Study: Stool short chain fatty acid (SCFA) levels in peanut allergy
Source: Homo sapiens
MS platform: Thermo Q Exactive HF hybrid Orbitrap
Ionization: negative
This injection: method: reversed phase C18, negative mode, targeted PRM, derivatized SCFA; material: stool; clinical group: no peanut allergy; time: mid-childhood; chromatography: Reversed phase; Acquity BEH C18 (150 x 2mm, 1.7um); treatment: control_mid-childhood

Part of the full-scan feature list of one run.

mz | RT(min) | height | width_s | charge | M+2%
413.017 | 6.75 | 6.6e3 | 3 | - | -
249.031 | 6.75 | 5.3e3 | 4 | - | -
250.083 | 6.75 | 4.5e3 | 2 | - | -
160.982 | 6.75 | 3.8e3 | 4 | - | -
204.936 | 6.75 | 3.6e3 | 4 | - | -
196.946 | 6.76 | 1.6e4 | 17 | - | -
157.871 | 6.76 | 8.3e3 | 5 | - | -
478.149 | 6.76 | 4.8e3 | 1 | - | -
438.874 | 6.76 | 4.7e3 | 26 | - | -
324.943 | 6.76 | 4.5e3 | 34 | - | -
342.825 | 6.76 | 3.9e3 | 13 | - | -
450.075 | 6.76 | 3.7e3 | 2 | - | -
216.919 | 6.76 | 4.7e3 | 13 | - | -
196.943 | 6.76 | 3.6e3 | 7 | - | -
209.079 | 6.76 | 1.2e4 | 20 | - | -
235.991 | 6.76 | 9.4e3 | 4 | - | -
174.997 | 6.76 | 7.0e3 | 4 | - | -
181.016 | 6.76 | 5.4e3 | 4 | - | -
207.984 | 6.76 | 4.7e3 | 7 | - | -
433.837 | 6.76 | 3.9e3 | 17 | - | -
442.129 | 6.77 | 5.6e3 | 2 | - | -
398.887 | 6.77 | 5.1e3 | 32 | - | -
171.831 | 6.77 | 3.9e3 | 7 | - | -
154.014 | 6.77 | 1.1e4 | 4 | - | -
390.902 | 6.77 | 4.7e3 | 36 | - | -
311.834 | 6.77 | 4.1e3 | 4 | - | -
298.943 | 6.77 | 4.1e3 | 8 | - | -
364.199 | 6.78 | 7.8e3 | 2 | - | -
318.875 | 6.78 | 4.8e3 | 42 | - | -
237.924 | 6.78 | 7.0e3 | 37 | - | -
243.124 | 6.78 | 6.7e3 | 28 | - | -
257.909 | 6.78 | 4.8e3 | 5 | - | -
289.886 | 6.78 | 4.1e3 | 5 | - | -
327.859 | 6.78 | 3.7e3 | 12 | - | -
292.131 | 6.79 | 2.4e4 | 4 | - | -
226.901 | 6.79 | 4.4e3 | 12 | - | -
268.907 | 6.79 | 3.7e3 | 8 | - | -
406.123 | 6.80 | 9.2e3 | 4 | - | -
171.102 | 6.80 | 5.3e3 | 20 | - | -
258.038 | 6.80 | 4.4e3 | 12 | - | -
197.081 | 6.80 | 4.2e3 | 30 | - | -
212.020 | 6.80 | 5.6e3 | 14 | - | -
249.031 | 6.80 | 4.6e3 | 7 | - | -
295.882 | 6.80 | 4.4e3 | 16 | - | -
173.118 | 6.80 | 4.2e3 | 3 | - | -
379.020 | 6.80 | 3.9e3 | 4 | - | -
311.069 | 6.80 | 3.7e3 | 3 | - | -
345.125 | 6.81 | 5.9e3 | 5 | - | -
350.116 | 6.81 | 5.0e3 | 5 | - | -
298.887 | 6.81 | 4.4e3 | 45 | - | -
284.925 | 6.81 | 3.8e3 | 5 | - | -
319.105 | 6.81 | 1.6e4 | 3 | - | -
296.890 | 6.81 | 6.5e3 | 61 | - | -
277.067 | 6.81 | 3.9e3 | 5 | - | -
239.129 | 6.81 | 3.8e3 | 4 | - | -
235.991 | 6.81 | 8.5e3 | 4 | - | -
174.997 | 6.81 | 6.8e3 | 3 | - | -
318.105 | 6.81 | 5.9e3 | 5 | - | -
181.016 | 6.81 | 5.4e3 | 3 | - | -
390.892 | 6.81 | 4.0e3 | 7 | - | -
377.844 | 6.82 | 4.9e3 | 4 | - | -
365.110 | 6.83 | 7.7e3 | 2 | - | -
180.923 | 6.83 | 5.6e3 | 28 | - | -
487.170 | 6.83 | 7.4e3 | 2 | - | -
198.966 | 6.83 | 4.5e3 | 5 | - | -
155.931 | 6.84 | 3.8e3 | 6 | - | -
350.080 | 6.84 | 1.6e4 | 3 | - | -
360.140 | 6.84 | 8.5e3 | 2 | - | -
157.871 | 6.84 | 8.5e3 | 6 | - | -
370.887 | 6.84 | 7.4e3 | 64 | - | -
325.184 | 6.84 | 7.3e3 | 26 | - | -
236.912 | 6.84 | 3.8e3 | 3 | - | -
236.087 | 6.85 | 1.8e4 | 3 | - | -
395.962 | 6.85 | 4.6e3 | 3 | - | -
261.892 | 6.85 | 4.4e3 | 10 | - | -
228.994 | 6.85 | 3.8e3 | 1 | - | -
248.891 | 6.85 | 3.8e3 | 13 | - | -
165.030 | 6.85 | 1.0e4 | 3 | - | -
357.121 | 6.85 | 7.6e3 | 2 | - | -
356.137 | 6.85 | 4.8e3 | 1 | - | -
320.050 | 6.86 | 2.2e4 | 4 | - | -
279.110 | 6.86 | 1.3e4 | 3 | - | -
302.948 | 6.86 | 7.0e3 | 2 | - | -
181.016 | 6.86 | 4.5e3 | 3 | - | -
469.913 | 6.86 | 4.4e3 | 9 | - | -
261.851 | 6.87 | 1.3e4 | 68 | - | -
347.061 | 6.87 | 1.2e4 | 2 | - | -
279.074 | 6.87 | 9.2e3 | 2 | - | -
235.990 | 6.87 | 8.4e3 | 2 | - | -
183.912 | 6.87 | 4.8e3 | 8 | - | -
356.888 | 6.87 | 3.8e3 | 2 | - | -
233.068 | 6.87 | 1.6e4 | 3 | - | -
297.153 | 6.87 | 7.0e3 | 22 | - | -
278.115 | 6.87 | 6.4e3 | 2 | - | -
231.087 | 6.87 | 5.0e3 | 17 | - | -
290.899 | 6.87 | 4.8e3 | 59 | - | -
244.888 | 6.87 | 4.1e3 | 7 | - | -
180.812 | 6.88 | 5.1e3 | 11 | - | -
226.900 | 6.88 | 4.1e3 | 2 | - | -
207.060 | 6.89 | 1.5e4 | 3 | - | -
